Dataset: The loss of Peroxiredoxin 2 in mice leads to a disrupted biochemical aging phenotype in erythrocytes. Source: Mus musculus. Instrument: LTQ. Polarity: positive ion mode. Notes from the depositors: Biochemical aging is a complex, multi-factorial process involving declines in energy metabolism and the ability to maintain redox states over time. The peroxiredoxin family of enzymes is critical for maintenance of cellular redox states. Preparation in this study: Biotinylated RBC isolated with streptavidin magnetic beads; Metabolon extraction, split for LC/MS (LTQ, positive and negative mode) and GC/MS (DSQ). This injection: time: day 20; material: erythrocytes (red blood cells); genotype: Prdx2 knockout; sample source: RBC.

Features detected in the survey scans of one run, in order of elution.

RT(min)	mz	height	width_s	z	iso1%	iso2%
1.10	490.9	9.5e3	2	-	-	-
1.10	359.0	7.7e3	2	-	-	-
1.10	236.1	6.9e3	2	-	-	-
1.11	279.9	2.8e4	2	1	28	-
1.11	221.9	2.6e4	3	-	-	-
1.11	322.0	1.2e4	2	-	-	-
1.11	399.0	1.1e4	2	1	31	-
1.11	248.0	7.4e3	2	-	-	-
1.11	327.1	6.2e3	1	-	-	-
1.11	409.9	5.7e3	7	-	-	-
1.11	375.1	6.5e3	3	-	-	-
1.11	321.1	6.4e3	3	-	-	-
1.11	268.0	6.4e3	3	-	-	-
1.11	237.1	6.2e3	3	-	-	-
1.12	484.4	1.6e4	2	-	-	-
1.12	258.7	1.1e4	2	-	-	-
1.12	253.1	9.9e3	4	-	-	-
1.12	300.3	9.8e3	3	-	-	-
1.12	266.0	6.5e3	5	-	-	-
1.12	609.9	6.2e3	3	-	-	-
1.13	213.0	2.8e4	3	-	-	-
1.13	136.2	1.6e4	3	-	-	-
1.13	333.0	1.6e4	3	-	-	-
1.13	314.2	1.5e4	2	-	-	-
1.13	134.2	1.1e4	3	-	-	-
1.13	358.0	1.0e4	2	-	-	-
1.13	360.1	9.1e3	1	-	-	-
1.13	259.1	8.8e3	4	-	-	-
1.13	446.8	7.0e3	4	-	-	-
1.13	254.2	6.9e3	2	-	-	-
1.13	295.8	6.5e3	2	-	-	-
1.14	175.1	2.8e4	3	-	-	-
1.14	744.0	1.3e4	3	-	-	-
1.14	191.1	1.3e4	5	-	-	-
1.14	579.7	1.1e4	3	-	-	-
1.14	342.6	7.6e3	2	-	-	-
1.14	684.2	6.3e3	2	-	-	-
1.14	365.1	6.2e3	3	-	-	-
1.14	367.9	5.7e3	4	-	-	-
1.14	101.2	1.3e4	16	-	-	-
